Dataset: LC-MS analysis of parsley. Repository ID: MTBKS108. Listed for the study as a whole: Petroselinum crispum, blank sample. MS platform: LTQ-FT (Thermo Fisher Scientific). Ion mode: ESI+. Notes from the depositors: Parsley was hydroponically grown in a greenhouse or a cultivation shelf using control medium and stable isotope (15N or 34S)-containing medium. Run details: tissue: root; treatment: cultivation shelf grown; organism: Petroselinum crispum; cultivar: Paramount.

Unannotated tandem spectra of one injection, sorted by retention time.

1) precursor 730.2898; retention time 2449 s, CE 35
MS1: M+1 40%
305.2557 18, 434.4697 29, 508.2876 18, 552.2650 18, 563.5353 22, 567.5193 37, 568.3204 30, 600.2313 47, 682.5817 17, 684.3489 17, 693.3525 19, 709.3704 25, 712.4614 100, 721.4014 23.

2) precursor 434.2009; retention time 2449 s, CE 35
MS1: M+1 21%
231.0552 26, 248.9665 100, 274.1187 23, 284.1122 54, 286.0396 13, 295.0474 18, 295.8774 20, 390.2170 12, 391.1516 78, 392.3141 25, 401.2860 15, 417.2652 19, 418.1906 34, 427.0956 13.

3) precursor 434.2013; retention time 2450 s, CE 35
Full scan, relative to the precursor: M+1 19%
133.0052 19, 162.9975 12, 189.1406 29, 200.9883 24, 206.9957 11, 219.0893 30, 241.0697 15, 254.9785 73, 258.9309 73, 285.0888 100, 295.1151 90, 302.1703 11, 416.2374 25, 416.9062 14.

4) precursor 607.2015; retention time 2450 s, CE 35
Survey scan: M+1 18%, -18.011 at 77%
248.8804 36, 340.7527 38, 393.1268 21, 410.7828 49, 431.0791 25, 444.3964 39, 445.3452 100, 467.2111 63, 553.3954 53, 570.5714 27, 571.4384 32, 588.3569 68, 589.2715 52, 597.1308 20.

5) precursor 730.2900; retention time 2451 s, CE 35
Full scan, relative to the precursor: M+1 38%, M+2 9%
230.1183 29, 273.1693 28, 486.9008 25, 494.6840 37, 568.3754 58, 604.1287 43, 609.4568 47, 629.3628 33, 676.2018 29, 692.4094 49, 707.8801 48, 711.9587 100, 712.6432 57, 713.4977 29.

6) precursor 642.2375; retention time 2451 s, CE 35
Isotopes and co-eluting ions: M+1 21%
323.0477 36, 394.1195 21, 413.3040 31, 427.2241 19, 500.8046 16, 547.0167 18, 596.2250 15, 601.8125 16, 605.6396 25, 606.7692 31, 623.5315 35, 624.4675 100, 630.7794 26, 632.4556 24.

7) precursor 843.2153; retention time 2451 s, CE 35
286.2136 11, 301.2008 100, 463.1892 46, 549.2195 40, 667.1628 5, 680.6654 8, 681.3170 41, 710.7178 10, 711.3347 55, 757.2188 7, 799.4807 6, 825.2350 4.

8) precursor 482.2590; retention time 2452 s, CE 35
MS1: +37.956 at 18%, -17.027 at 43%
268.2837 10, 331.2045 6, 382.0395 6, 395.1532 7, 396.0936 6, 400.1784 7, 420.0644 6, 421.2775 6, 439.1747 11, 444.3172 6, 446.2235 27, 463.4971 21, 464.4006 100, 465.3344 8.

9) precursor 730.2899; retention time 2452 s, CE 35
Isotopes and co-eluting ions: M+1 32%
372.2895 20, 471.1667 33, 479.5499 32, 480.5403 30, 526.2876 23, 531.4155 23, 568.4210 25, 610.0599 22, 618.7736 24, 669.6570 21, 689.0098 29, 694.2335 26, 711.6374 40, 712.4745 100.

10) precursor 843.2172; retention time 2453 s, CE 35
258.0464 4, 286.0971 13, 301.1157 100, 463.1226 56, 549.2257 46, 595.2987 10, 625.0161 7, 681.2119 56, 711.2357 65, 757.4753 8, 764.1074 5, 799.4594 5, 824.3233 6.

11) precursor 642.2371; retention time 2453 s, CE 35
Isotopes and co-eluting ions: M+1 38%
326.2743 13, 328.1827 11, 341.1652 30, 354.0137 13, 375.0648 12, 427.2842 34, 497.5199 17, 558.7454 10, 576.7168 20, 581.9650 14, 589.0703 12, 607.3691 21, 623.1695 23, 624.1204 100.

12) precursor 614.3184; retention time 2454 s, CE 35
438.0792 17, 466.9578 24, 467.8782 21, 485.0836 39, 500.3723 21, 540.4028 21, 548.1729 16, 558.7816 18, 569.4681 14, 578.4207 82, 595.1978 27, 596.1866 100, 597.0939 29, 605.4074 16.

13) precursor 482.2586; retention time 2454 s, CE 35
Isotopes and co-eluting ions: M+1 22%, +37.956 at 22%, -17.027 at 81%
320.2401 5, 333.1490 7, 361.3195 6, 381.1451 5, 395.2937 8, 418.0365 5, 422.4212 5, 436.2061 12, 439.3798 15, 446.4317 13, 457.0791 6, 464.3452 100, 465.3573 16, 473.4403 13.

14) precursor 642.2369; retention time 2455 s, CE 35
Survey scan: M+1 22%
311.3579 29, 323.2084 35, 341.2517 42, 426.8063 25, 427.5200 34, 466.3942 28, 479.2994 44, 504.3272 24, 587.3068 34, 605.0844 40, 606.3801 28, 615.0284 25, 623.3541 82, 624.3256 100.

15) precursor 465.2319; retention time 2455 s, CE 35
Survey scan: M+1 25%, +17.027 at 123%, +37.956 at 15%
248.9377 14, 335.3923 14, 336.1782 23, 377.1944 13, 403.3579 35, 418.4071 14, 419.3382 18, 421.6732 13, 429.3105 26, 435.2151 16, 446.4035 51, 447.2369 100, 448.3675 14, 455.8101 38.

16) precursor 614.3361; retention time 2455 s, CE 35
441.1713 13, 449.8004 13, 450.6716 20, 486.2140 10, 536.4758 14, 551.8074 10, 552.5374 11, 555.4538 10, 577.6868 11, 578.5043 21, 582.8265 13, 596.1805 100, 597.1662 11, 598.9692 13.

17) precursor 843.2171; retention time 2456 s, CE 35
257.9930 7, 286.0979 10, 301.1817 100, 463.1589 46, 549.1922 44, 625.2715 6, 667.2012 4, 681.1845 49, 711.2491 50, 757.2233 13, 799.4011 10, 824.2388 6, 825.7393 7.

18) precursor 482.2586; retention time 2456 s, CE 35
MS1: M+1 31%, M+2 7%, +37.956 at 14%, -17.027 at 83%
234.2530 5, 320.2971 8, 350.1317 6, 378.2122 5, 394.1126 9, 429.0441 7, 432.8072 8, 438.3910 10, 439.2733 7, 446.4373 14, 460.0632 7, 463.3510 16, 464.4017 100, 465.3212 36.

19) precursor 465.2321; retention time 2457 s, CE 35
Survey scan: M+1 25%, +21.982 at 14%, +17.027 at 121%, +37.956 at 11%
261.0862 19, 303.1672 20, 326.3638 17, 335.9457 25, 378.3709 22, 379.3812 17, 402.3461 15, 403.3700 23, 421.2610 25, 429.1713 32, 430.2936 22, 447.2642 100, 448.2406 20, 456.2246 52.

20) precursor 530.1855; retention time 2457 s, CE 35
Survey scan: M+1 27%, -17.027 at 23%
229.0297 34, 247.1559 100, 365.2739 31, 383.1629 21, 401.0947 34, 455.2452 6, 458.9413 4, 476.3939 9, 477.1199 22, 493.9837 13, 494.9388 53, 512.2225 38.

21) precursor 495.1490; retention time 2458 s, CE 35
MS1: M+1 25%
229.0010 37, 245.1307 15, 247.1467 57, 319.0995 13, 332.0735 17, 345.3074 18, 366.2162 36, 393.3738 15, 409.0382 22, 429.3343 13, 450.0872 53, 451.2584 81, 458.4188 13, 477.1965 100.

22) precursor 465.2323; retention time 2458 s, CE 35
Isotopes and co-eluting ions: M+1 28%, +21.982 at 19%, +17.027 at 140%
309.3621 9, 378.2287 15, 379.1317 20, 402.2284 25, 403.3774 24, 416.8080 11, 418.9717 17, 420.4190 10, 421.2564 27, 429.3970 8, 446.3150 40, 447.2315 100, 455.8457 21, 456.7929 15.

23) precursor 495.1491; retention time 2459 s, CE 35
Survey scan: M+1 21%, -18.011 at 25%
229.1343 30, 246.0259 17, 247.1267 61, 285.2688 17, 347.3820 18, 363.2165 17, 379.3946 20, 445.1450 17, 449.1597 33, 450.1787 36, 451.2213 100, 459.2620 25, 476.0378 40, 477.3589 71.

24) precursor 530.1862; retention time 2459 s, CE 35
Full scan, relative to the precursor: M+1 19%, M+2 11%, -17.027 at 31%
229.1537 31, 247.1746 100, 365.1688 21, 383.3467 11, 401.1501 18, 433.1093 4, 458.8578 13, 476.4780 7, 477.0855 22, 493.7029 6, 494.8234 52, 511.5682 4, 512.1930 17.

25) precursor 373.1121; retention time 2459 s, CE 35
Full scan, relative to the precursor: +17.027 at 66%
251.1671 12, 299.2704 18, 310.2231 16, 311.3861 11, 327.2568 29, 329.2275 27, 337.2820 12, 341.3022 15, 343.3227 25, 344.6917 16, 354.2504 32, 355.1895 100, 363.4194 37, 364.2343 15.

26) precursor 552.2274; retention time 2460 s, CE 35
170.0947 13, 179.0571 5, 211.0675 100, 371.8334 4, 447.2310 4, 487.2327 6, 507.4135 5, 508.2689 15, 533.6368 11, 534.4238 12, 535.4065 4.

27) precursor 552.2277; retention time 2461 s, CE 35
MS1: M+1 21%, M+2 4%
170.1282 8, 211.0467 100, 423.2673 4, 508.2183 15, 534.2781 12.

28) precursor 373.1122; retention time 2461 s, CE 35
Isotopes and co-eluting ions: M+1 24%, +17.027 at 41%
197.0979 29, 252.2957 16, 283.2603 16, 299.2250 15, 312.9800 19, 328.1978 14, 332.2241 11, 336.3249 23, 341.3670 14, 343.2636 20, 345.1611 18, 354.3564 64, 355.1367 100, 363.7076 36.

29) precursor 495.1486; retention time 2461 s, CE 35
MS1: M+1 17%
247.1558 33, 335.0843 37, 345.2365 17, 365.1345 34, 374.0298 21, 430.4564 18, 449.2929 35, 450.2336 26, 451.1054 19, 453.3823 21, 476.3254 97, 477.2405 100, 483.2752 20, 485.8458 55.

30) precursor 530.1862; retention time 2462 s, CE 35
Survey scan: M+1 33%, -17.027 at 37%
174.8480 4, 229.0580 37, 247.0779 100, 365.1401 13, 383.2407 9, 401.2256 18, 433.1027 5, 458.4672 8, 476.1078 7, 477.0187 29, 494.2494 21, 495.0744 38, 511.8401 12, 512.5200 18.

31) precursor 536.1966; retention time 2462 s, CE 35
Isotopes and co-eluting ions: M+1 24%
162.9541 9, 181.1131 100, 302.9402 9, 321.0866 47, 338.8742 25, 356.0724 29, 403.2371 14, 407.3083 7, 491.2819 24, 492.3297 66, 495.1044 11, 517.3630 17, 518.2672 21, 527.0448 12.

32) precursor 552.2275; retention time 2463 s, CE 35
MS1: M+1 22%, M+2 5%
170.0403 10, 179.0914 6, 211.0773 100, 508.3732 4, 533.9515 6.

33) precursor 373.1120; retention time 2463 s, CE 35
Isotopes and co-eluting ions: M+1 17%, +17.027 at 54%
178.9720 8, 197.0561 19, 211.1495 8, 240.9028 8, 284.2585 7, 308.8259 7, 325.2458 6, 327.2489 7, 328.1038 10, 345.3024 6, 354.9253 100, 355.6974 14, 358.2153 5, 363.8767 12.

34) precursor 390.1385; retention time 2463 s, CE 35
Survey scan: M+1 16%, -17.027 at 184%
197.0330 18, 355.1327 27, 371.9949 16, 372.8344 100.

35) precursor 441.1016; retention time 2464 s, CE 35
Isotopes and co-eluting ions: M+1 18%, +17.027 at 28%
193.0079 100, 422.2230 6, 423.2519 4.

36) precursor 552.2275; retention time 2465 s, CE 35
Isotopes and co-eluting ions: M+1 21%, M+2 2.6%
170.0751 14, 171.1358 6, 179.0893 5, 211.0686 100, 212.1649 44, 373.2335 5, 446.3423 5, 487.8780 14, 508.2474 5, 509.3709 16, 534.4375 9, 535.3154 15, 541.7934 5, 543.4674 8.

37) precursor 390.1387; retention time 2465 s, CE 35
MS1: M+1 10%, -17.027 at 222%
196.9639 17, 355.2725 19, 372.7833 100.

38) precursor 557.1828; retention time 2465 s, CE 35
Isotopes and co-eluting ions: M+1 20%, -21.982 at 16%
395.2178 100.

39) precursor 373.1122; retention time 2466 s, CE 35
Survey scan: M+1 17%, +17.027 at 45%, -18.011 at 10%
197.1102 8, 211.0912 7, 256.0739 8, 260.0170 9, 271.9595 12, 308.0631 23, 310.9878 10, 327.2787 10, 328.2298 32, 332.9619 6, 342.3164 11, 355.1739 46, 356.2266 100, 358.1259 9.

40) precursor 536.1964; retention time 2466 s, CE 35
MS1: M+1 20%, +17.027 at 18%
162.8683 11, 181.0731 100, 303.0279 5, 307.1263 5, 320.1768 10, 321.0488 46, 338.3156 6, 338.9565 21, 356.0801 36, 403.3544 14, 491.2169 6, 492.2979 37, 517.4305 15, 518.2516 14.

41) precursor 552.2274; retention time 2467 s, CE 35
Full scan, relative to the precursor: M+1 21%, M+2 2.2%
169.9710 8, 179.0401 5, 196.1525 5, 211.0281 100, 212.0467 36, 373.0280 5, 391.3408 4, 487.8620 6, 508.5844 7, 509.3156 5, 515.2700 6, 517.3232 7, 535.3391 19, 543.8614 7.

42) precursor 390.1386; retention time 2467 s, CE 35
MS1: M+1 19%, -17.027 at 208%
197.1125 17, 355.1366 27, 372.2005 25, 372.9041 100.

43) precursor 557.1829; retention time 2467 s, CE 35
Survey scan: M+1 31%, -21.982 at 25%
395.1894 100.

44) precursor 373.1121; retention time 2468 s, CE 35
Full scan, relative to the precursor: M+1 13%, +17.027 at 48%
122.8326 10, 197.0623 13, 272.0432 29, 284.2213 9, 286.0510 9, 308.2063 55, 312.3537 23, 328.2342 45, 343.3035 9, 355.4257 85, 356.2918 100, 357.0605 42, 359.1317 11, 364.3174 21.

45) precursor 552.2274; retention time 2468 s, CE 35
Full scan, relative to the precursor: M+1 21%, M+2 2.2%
211.0469 26, 213.2339 14, 287.1543 22, 306.0620 5, 392.2480 46, 433.0497 5, 473.1224 100, 473.7950 5, 509.7796 5, 535.3994 6, 536.3924 16, 537.3845 5, 544.6032 5.

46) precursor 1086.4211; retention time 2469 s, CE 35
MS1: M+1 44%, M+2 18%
578.3506 35, 585.4272 100, 785.9461 52, 922.4304 33, 953.1709 49, 1010.8647 39, 1012.7673 85, 1028.3540 31.

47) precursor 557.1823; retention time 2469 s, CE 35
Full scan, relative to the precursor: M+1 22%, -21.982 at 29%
395.2009 100.

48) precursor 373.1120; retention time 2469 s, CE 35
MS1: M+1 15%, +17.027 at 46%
203.0945 4, 243.1714 4, 272.1513 15, 283.8896 12, 308.1273 28, 311.9608 6, 314.1367 8, 328.0399 31, 337.0328 6, 338.0811 13, 354.9817 4, 356.0438 100, 357.1832 14.

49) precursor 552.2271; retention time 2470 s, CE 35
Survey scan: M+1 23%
211.1292 17, 212.0741 11, 287.0874 22, 311.3051 4, 392.1837 42, 425.3109 4, 473.1205 100, 510.3447 5, 535.5123 5, 536.3708 11.

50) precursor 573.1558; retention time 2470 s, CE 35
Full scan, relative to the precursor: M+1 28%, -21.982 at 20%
206.1127 7, 265.2196 9, 297.1061 20, 363.1744 6, 411.1866 23, 443.2681 100, 444.2354 22, 497.3939 9, 554.3481 9, 555.3102 8.

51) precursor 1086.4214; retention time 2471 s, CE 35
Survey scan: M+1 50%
924.4413 71, 948.1490 41, 1054.2405 100.

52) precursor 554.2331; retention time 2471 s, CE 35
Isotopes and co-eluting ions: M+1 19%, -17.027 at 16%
211.1071 16, 212.0610 8, 287.1465 20, 311.1937 6, 368.1720 6, 392.1944 35, 473.1951 100.

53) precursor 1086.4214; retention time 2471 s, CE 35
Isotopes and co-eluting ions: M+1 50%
744.5041 48, 788.5728 40, 867.4229 25, 934.6873 67, 938.4014 62, 952.0695 46, 954.8696 100, 1069.4889 65.

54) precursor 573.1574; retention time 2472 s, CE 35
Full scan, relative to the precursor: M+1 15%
265.1815 6, 297.1867 22, 298.2634 5, 363.1453 5, 411.1204 22, 443.2284 100, 444.3273 22, 497.3716 13, 554.3194 8.

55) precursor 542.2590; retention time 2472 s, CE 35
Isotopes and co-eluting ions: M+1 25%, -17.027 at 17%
308.1896 12, 327.2668 51, 344.9730 100, 361.7925 21, 363.1050 30, 366.2705 30, 379.4426 26, 380.2671 31, 413.2263 13, 477.7521 11, 497.5914 10, 498.3155 14, 524.3061 91, 525.0363 12.

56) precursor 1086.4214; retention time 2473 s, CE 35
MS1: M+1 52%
825.5660 100, 838.3336 15, 842.0709 65, 848.4423 20, 923.6895 30, 925.0344 13, 1008.8146 39, 1042.0316 50, 1068.8057 12.

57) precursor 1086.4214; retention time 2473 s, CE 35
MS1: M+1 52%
575.5760 12, 904.2872 79, 930.2460 30, 1012.6938 26, 1017.4041 100, 1069.9836 72.

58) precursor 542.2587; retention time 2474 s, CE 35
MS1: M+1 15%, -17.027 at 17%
252.0432 14, 327.2615 64, 345.0132 100, 362.3448 35, 363.0264 35, 366.2081 18, 379.4008 24, 380.3522 16, 411.3765 27, 413.2864 22, 461.1152 18, 523.8542 54, 524.5063 58, 525.2670 18.

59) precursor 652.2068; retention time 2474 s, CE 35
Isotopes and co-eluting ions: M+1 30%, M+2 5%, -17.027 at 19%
211.1467 100, 231.0453 42, 235.0477 68, 249.0421 23, 277.1767 43, 319.2061 20, 389.1042 43, 407.1086 32, 423.2266 82, 424.7784 48, 441.1271 15, 458.9673 22, 633.3550 18, 634.3757 32.

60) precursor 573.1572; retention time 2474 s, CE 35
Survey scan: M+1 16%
265.2435 8, 297.1691 18, 298.3236 4, 411.1371 19, 443.2443 100, 444.3184 19, 497.3102 11, 555.3120 6.
